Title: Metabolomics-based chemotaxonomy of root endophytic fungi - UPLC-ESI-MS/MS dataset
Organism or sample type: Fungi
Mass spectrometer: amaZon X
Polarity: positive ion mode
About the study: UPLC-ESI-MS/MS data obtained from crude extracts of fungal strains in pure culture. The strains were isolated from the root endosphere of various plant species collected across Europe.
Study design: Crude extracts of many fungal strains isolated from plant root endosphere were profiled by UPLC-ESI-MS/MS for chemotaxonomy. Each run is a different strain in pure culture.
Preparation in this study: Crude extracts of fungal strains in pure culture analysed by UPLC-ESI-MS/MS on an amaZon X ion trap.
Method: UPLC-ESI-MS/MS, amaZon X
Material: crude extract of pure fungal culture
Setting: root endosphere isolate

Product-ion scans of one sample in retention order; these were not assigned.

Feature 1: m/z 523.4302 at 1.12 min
206.991 (28)
226.089 (43)
242.053 (66)
268.020 (26)
281.148 (48)
282.115 (47)
297.084 (53)
298.901 (78)
299.065 (39)
299.244 (100)
300.053 (71)
328.022 (67)
437.241 (48)
489.113 (33)

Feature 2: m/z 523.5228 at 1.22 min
151.051 (23)
256.147 (72)
278.241 (100)
280.193 (66)
283.072 (52)
297.053 (20)
299.803 (19)
300.117 (17)
309.774 (53)
367.900 (23)
387.836 (86)
476.836 (21)
496.740 (23)
503.961 (53)

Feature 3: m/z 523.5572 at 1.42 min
224.897 (100)
242.900 (54)
280.020 (7)
280.238 (18)
282.116 (36)
283.209 (18)
293.991 (21)
299.084 (15)
299.990 (10)
328.937 (29)
349.959 (23)
453.348 (20)
466.899 (14)
504.305 (27)

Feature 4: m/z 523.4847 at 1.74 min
151.083 (11)
195.144 (38)
208.147 (100)
270.990 (19)
277.835 (98)
285.116 (14)
297.272 (59)
298.961 (13)
404.844 (46)
415.251 (19)
476.178 (48)
483.272 (31)
504.086 (15)
518.044 (10)

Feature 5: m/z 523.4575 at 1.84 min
242.076 (61)
268.022 (61)
271.085 (33)
283.084 (15)
285.146 (25)
299.053 (37)
299.976 (38)
312.178 (30)
325.180 (35)
380.298 (8)
461.959 (100)
475.865 (18)
477.085 (20)
517.710 (21)

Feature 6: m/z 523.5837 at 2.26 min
223.147 (85)
237.021 (43)
242.083 (34)
266.822 (6)
270.332 (35)
300.116 (33)
328.928 (57)
358.928 (49)
410.241 (100)
487.929 (42)
505.205 (15)
505.616 (43)
506.958 (33)
520.646 (54)

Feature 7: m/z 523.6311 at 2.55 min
209.834 (51)
283.021 (44)
307.834 (48)
329.804 (28)
338.901 (28)
350.270 (14)
353.835 (57)
386.865 (29)
403.210 (93)
449.116 (100)
488.927 (20)
504.431 (36)
504.803 (45)

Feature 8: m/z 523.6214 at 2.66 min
281.772 (100)
298.136 (7)
299.080 (10)
328.048 (8)
463.072 (5)
464.056 (43)
464.803 (69)
468.865 (36)
497.114 (25)
503.147 (71)

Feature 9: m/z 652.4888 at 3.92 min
260.897 (5)
264.793 (16)
337.178 (6)
382.053 (10)
406.998 (8)
504.116 (5)
511.803 (9)
590.827 (7)
591.294 (9)
606.241 (8)
634.872 (11)
635.218 (100)
635.727 (7)
636.187 (27)

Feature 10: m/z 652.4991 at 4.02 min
336.053 (26)
366.959 (61)
404.990 (26)
408.772 (41)
434.775 (24)
460.084 (38)
493.116 (24)
569.240 (53)
587.586 (22)
612.459 (29)
632.899 (28)
634.951 (100)
635.148 (35)
635.743 (28)

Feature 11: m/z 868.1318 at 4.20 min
414.151 (6)
704.281 (5)
721.173 (5)
722.384 (22)
723.320 (7)
723.599 (4)
782.304 (5)
849.317 (5)
850.444 (100)
850.653 (16)
851.446 (63)
851.593 (6)
852.345 (25)
866.502 (56)

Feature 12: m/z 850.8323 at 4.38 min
378.150 (5)
396.151 (27)
397.171 (8)
398.223 (3)
559.276 (4)
704.401 (100)
704.755 (3)
705.392 (68)
705.775 (2)
706.372 (20)
707.231 (3)
719.199 (2)
803.680 (2)
805.737 (2)
